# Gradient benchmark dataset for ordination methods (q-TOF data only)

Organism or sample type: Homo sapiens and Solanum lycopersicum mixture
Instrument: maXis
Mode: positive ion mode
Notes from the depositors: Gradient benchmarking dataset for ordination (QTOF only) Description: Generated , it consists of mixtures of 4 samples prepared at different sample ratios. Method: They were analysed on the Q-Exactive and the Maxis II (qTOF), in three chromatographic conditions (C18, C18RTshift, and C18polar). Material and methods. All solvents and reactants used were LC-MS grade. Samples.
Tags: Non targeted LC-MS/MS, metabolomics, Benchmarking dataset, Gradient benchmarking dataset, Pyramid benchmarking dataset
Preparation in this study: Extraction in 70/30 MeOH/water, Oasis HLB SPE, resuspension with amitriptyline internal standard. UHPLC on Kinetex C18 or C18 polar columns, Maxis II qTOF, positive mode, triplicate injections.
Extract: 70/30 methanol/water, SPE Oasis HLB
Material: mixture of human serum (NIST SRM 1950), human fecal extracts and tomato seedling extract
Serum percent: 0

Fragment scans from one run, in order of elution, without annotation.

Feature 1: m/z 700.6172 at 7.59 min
peak_mz	abundance
190.130	471
199.137	366
360.280	1224
360.781	526
363.288	10000
364.290	1004

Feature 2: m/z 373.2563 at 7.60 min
peak_mz	abundance
113.062	10000
117.071	2188
119.085	2016
121.098	2188
133.102	2841
135.115	2878
145.101	2093
147.123	2112
149.136	2322
159.116	2093
161.131	2783
187.152	2496
217.021	2169
291.232	5588

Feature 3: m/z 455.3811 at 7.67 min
peak_mz	abundance
95.086	7207
121.102	7592
133.101	5081
135.116	4446
157.103	4763
159.112	6540
161.132	5367
173.136	5304
189.168	8383
190.170	6285
191.181	10000
201.164	4763
247.170	4446
437.342	6194

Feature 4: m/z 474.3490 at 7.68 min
peak_mz	abundance
132.046	482
134.061	979
153.044	445
160.040	1554
178.051	5347
179.055	568
196.062	10000
197.065	662

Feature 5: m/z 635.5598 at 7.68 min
peak_mz	abundance
95.083	350
231.089	395
321.205	1035
321.241	10000
322.248	1483
323.257	401
337.208	718
337.272	4583
338.287	374
339.219	766
355.214	1271
356.215	607
357.243	344
575.330	511

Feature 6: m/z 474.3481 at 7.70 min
peak_mz	abundance
132.044	388
134.060	653
153.043	568
160.040	1070
178.051	5879
179.053	569
196.062	10000
197.064	997

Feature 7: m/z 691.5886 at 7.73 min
peak_mz	abundance
147.121	343
171.118	385
307.230	433
337.276	1135
377.268	10000
378.272	1531
413.182	604
513.363	363
519.296	321

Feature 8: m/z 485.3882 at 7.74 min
peak_mz	abundance
144.085	324
148.998	318
187.074	450
316.303	1059
321.277	10000
322.283	2900
323.276	671
483.374	418

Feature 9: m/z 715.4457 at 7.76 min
peak_mz	abundance
121.100	947
135.117	482
203.053	698
243.082	597
247.134	1030
281.175	586
307.228	1183
377.275	1215
465.210	3935
466.218	640
491.264	10000
492.269	3690
493.266	447
553.352	692

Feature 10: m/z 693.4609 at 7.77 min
peak_mz	abundance
91.053	1017
105.072	1141
147.117	1699
171.118	2336
207.140	2695
215.179	1414
233.195	1453
281.177	5264
282.180	1006
307.229	10000
308.234	1857
513.360	6997
514.363	2644
691.407	2759

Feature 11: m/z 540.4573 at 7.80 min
peak_mz	abundance
102.091	1624
123.118	1595
184.072	471
283.229	376
283.265	3625
284.266	709
300.294	486
340.323	10000
341.326	1807
366.340	698

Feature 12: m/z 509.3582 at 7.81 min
peak_mz	abundance
109.099	411
136.087	411
149.106	347
165.092	6577
166.095	1294
184.074	437
187.116	494
205.125	4485
206.129	405
231.031	529
245.050	10000
246.054	918
285.082	2441
286.088	504

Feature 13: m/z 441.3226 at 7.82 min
peak_mz	abundance
107.069	1702
107.085	1860
121.100	1966
127.013	2457
135.113	3105
147.117	2211
157.102	1544
161.136	2667
165.092	10000
173.127	1667
175.146	1825
227.187	3719
245.202	1843
251.123	1544

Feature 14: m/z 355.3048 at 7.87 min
peak_mz	abundance
91.054	5078
93.070	5786
95.085	10000
105.071	7051
107.086	8901
109.102	7681
119.085	5317
121.101	9126
133.102	3992
135.117	6245
147.117	4990
149.136	2338
161.135	3198
259.244	2241

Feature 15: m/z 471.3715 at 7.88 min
peak_mz	abundance
100.070	912
116.987	532
123.118	671
135.064	544
160.042	601
173.058	1512
174.062	614
178.053	2646
196.065	2317
213.091	1374
236.095	506
244.164	551
321.278	10000
322.281	2197

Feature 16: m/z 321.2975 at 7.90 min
peak_mz	abundance
81.070	2084
91.055	6431
93.070	4216
95.049	1991
95.086	10000
105.070	6538
107.086	3672
109.102	4629
113.061	2971
119.086	3650
121.101	2617
131.087	2942
133.102	3098
135.118	2013

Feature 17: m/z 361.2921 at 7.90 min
peak_mz	abundance
91.052	2161
93.072	4096
95.086	2890
97.000	2563
98.974	10000
116.987	8342
134.996	6132
153.012	2337
165.168	2539
189.121	2740
191.113	2939
321.283	2588
335.225	2563
336.236	2287

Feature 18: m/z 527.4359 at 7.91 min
peak_mz	abundance
98.975	1863
116.986	614
134.997	1058
189.124	9521
190.127	556
198.129	10000
232.061	517
321.280	909
335.228	924
358.266	5854
358.768	2788
359.271	775
377.241	4180
378.244	1267

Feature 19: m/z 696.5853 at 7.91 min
peak_mz	abundance
189.124	1281
198.129	2603
358.266	8428
358.768	3770
359.270	975
361.275	10000
362.278	1015
377.240	704

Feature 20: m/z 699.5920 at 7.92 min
peak_mz	abundance
189.123	532
198.130	1087
358.266	2585
358.768	1656
359.270	550
361.274	10000
362.277	2247

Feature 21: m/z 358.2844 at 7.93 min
peak_mz	abundance
95.085	3110
98.976	10000
107.085	1322
109.100	1647
116.986	2382
121.102	1010
134.997	2539
135.118	1211
153.009	1285
159.112	1316
189.124	3630
198.128	2150
264.243	1057
335.231	1921

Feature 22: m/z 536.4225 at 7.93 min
peak_mz	abundance
95.085	3491
98.974	2289
109.102	2014
189.124	6123
198.130	10000
241.040	2408
255.053	1606
263.242	2201
321.280	5176
337.206	1881
358.265	2751
377.239	4817
393.212	4197
395.217	3447

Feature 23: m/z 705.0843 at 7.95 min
peak_mz	abundance
189.122	2142
198.130	3303
321.283	1700
358.266	10000
358.770	4282
359.271	1497
361.274	1497
362.278	1696
363.284	1226
367.284	3533
368.289	800
377.240	2084
393.211	1703
395.213	1727

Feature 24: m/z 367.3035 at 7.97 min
peak_mz	abundance
98.976	10000
109.101	1836
116.984	2949
121.105	1940
131.001	2148
131.087	1466
149.015	7423
149.138	1600
161.012	3837
167.025	3258
179.085	1718
203.023	2519
271.103	1629
337.205	3748

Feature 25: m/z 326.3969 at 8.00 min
peak_mz	abundance
100.961	631
135.112	729
159.121	754
184.209	778
186.224	10000
187.227	1958

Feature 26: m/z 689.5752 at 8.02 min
peak_mz	abundance
184.069	621
261.231	363
333.243	510
335.261	3528
336.263	1643
337.101	363
347.220	305
375.254	454
377.271	10000
378.277	1271
687.447	351

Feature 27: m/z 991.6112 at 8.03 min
peak_mz	abundance
342.160	3774
365.207	4167
405.138	4411
431.143	4217
639.421	5000
681.338	10000
682.340	4608
682.376	3873

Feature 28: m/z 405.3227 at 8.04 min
peak_mz	abundance
123.081	424
151.077	10000
152.080	1149
177.094	332
191.109	1379
205.127	419

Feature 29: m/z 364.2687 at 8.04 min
peak_mz	abundance
105.072	623
107.086	580
108.045	2109
110.061	906
133.101	629
136.040	10000
137.043	1254
147.113	476
154.052	829
161.131	335
164.031	371
189.166	659
320.260	399
346.242	1035

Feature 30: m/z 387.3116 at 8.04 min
peak_mz	abundance
121.100	667
135.084	1572
145.103	995
151.077	6187
152.079	911
163.126	784
173.096	858
175.114	1694
177.092	4146
187.118	640
189.129	836
191.109	10000
192.110	858
205.125	2075
